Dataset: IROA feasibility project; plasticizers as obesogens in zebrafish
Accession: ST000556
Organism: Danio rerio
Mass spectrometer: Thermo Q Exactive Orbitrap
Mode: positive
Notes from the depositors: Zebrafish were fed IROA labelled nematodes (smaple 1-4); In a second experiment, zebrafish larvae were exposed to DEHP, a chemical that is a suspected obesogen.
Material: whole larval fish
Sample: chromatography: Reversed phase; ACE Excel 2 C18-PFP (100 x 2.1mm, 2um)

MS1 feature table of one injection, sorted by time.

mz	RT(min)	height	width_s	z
193.158	13.88	4.1e4	3	-
427.068	13.90	9.1e4	3	-
406.139	13.90	7.9e4	3	1
445.254	13.90	9.8e4	3	1
413.089	13.91	2.9e5	3	1
297.081	13.91	2.2e5	3	1
223.063	13.91	1.8e5	3	-
167.055	13.91	1.4e5	3	-
190.071	13.91	1.1e5	3	-
149.045	13.91	1.1e5	3	-
420.155	13.91	7.1e4	3	1
405.263	13.91	6.2e4	3	1
266.150	13.91	4.2e4	3	-
221.153	13.91	7.2e4	3	1
281.247	13.91	5.6e4	4	1
243.135	13.91	5.5e4	3	1
321.239	13.91	5.1e4	3	-
299.257	13.91	4.4e4	3	1
271.227	13.92	5.7e4	3	1
90.507	13.94	4.1e4	6	-
377.266	13.96	6.6e4	4	1
255.232	13.96	5.7e4	3	1
355.283	13.96	4.8e4	4	-
305.267	13.97	5.5e4	4	1
237.184	13.97	4.9e4	3	-
81.520	13.98	1.8e5	3	-
327.250	13.98	6.2e4	3	1
322.293	13.98	6.1e4	3	1
225.221	13.99	4.7e4	6	-
349.270	13.99	4.5e4	4	1
325.144	14.01	1.4e5	2	1
85.076	14.01	5.5e4	1	-
271.227	14.03	5.5e4	3	1
81.520	14.03	1.7e5	5	-
90.507	14.03	4.0e4	5	-
702.212	14.05	7.3e4	16	-
197.153	14.05	4.1e4	4	-
441.328	14.05	3.9e4	2	2
410.348	14.06	7.6e4	3	1
209.153	14.07	2.0e5	3	1
153.090	14.07	1.4e5	3	1
707.167	14.07	5.5e4	17	1
703.215	14.07	5.2e4	17	-
327.077	14.08	1.3e5	2	1
84.058	14.09	3.9e4	5	-
79.018	14.11	4.7e4	3	-
81.520	14.13	1.5e5	3	-
295.226	14.13	4.2e4	3	1
366.320	14.14	2.0e5	3	1
283.224	14.14	1.6e5	3	1
261.242	14.14	1.0e5	3	1
349.294	14.14	9.8e4	3	1
371.277	14.14	7.6e4	3	1
79.018	14.15	4.7e4	1	-
363.220	14.16	2.3e5	3	1
300.289	14.16	5.0e4	4	1
271.227	14.16	4.3e4	3	-
283.262	14.17	5.6e4	5	1
84.058	14.17	4.1e4	4	-
590.427	14.17	3.8e4	4	1
199.169	14.17	9.4e4	3	1
79.018	14.17	4.9e4	3	-
309.224	14.19	7.9e4	3	-
90.507	14.19	4.0e4	4	-
337.211	14.19	7.5e4	3	1
161.096	14.20	3.0e5	3	1
315.135	14.20	2.2e5	3	1
81.520	14.20	1.7e5	3	-
255.232	14.20	9.4e4	3	1
335.234	14.20	8.1e4	3	1
336.215	14.20	7.1e4	3	-
316.320	14.20	6.7e4	4	1
320.221	14.20	4.9e4	3	1
175.112	14.20	4.5e4	3	-
84.058	14.20	4.1e4	1	-
181.086	14.20	3.8e4	3	-
306.205	14.20	8.6e4	3	1
163.075	14.20	4.0e4	3	-
322.293	14.21	2.5e5	3	1
305.267	14.21	1.7e5	3	1
327.250	14.21	1.7e5	3	1
84.058	14.22	4.1e4	2	-
213.185	14.23	6.6e4	5	1
365.265	14.23	6.1e4	5	1
90.507	14.23	3.9e4	2	-
81.521	14.23	1.4e5	1	-
546.401	14.24	5.8e4	4	1
81.521	14.25	1.3e5	1	-
79.018	14.26	4.2e4	24	-
88.076	14.27	1.2e5	21	-
283.262	14.27	1.1e5	3	1
84.058	14.27	3.9e4	5	-
365.135	14.28	1.1e5	3	1
163.075	14.28	1.0e5	3	1
343.154	14.28	4.5e4	2	1
218.153	14.29	9.7e4	3	-
251.200	14.29	5.9e4	3	1
233.190	14.29	1.1e5	3	1
281.247	14.30	4.1e4	3	-
81.521	14.30	1.4e5	4	-
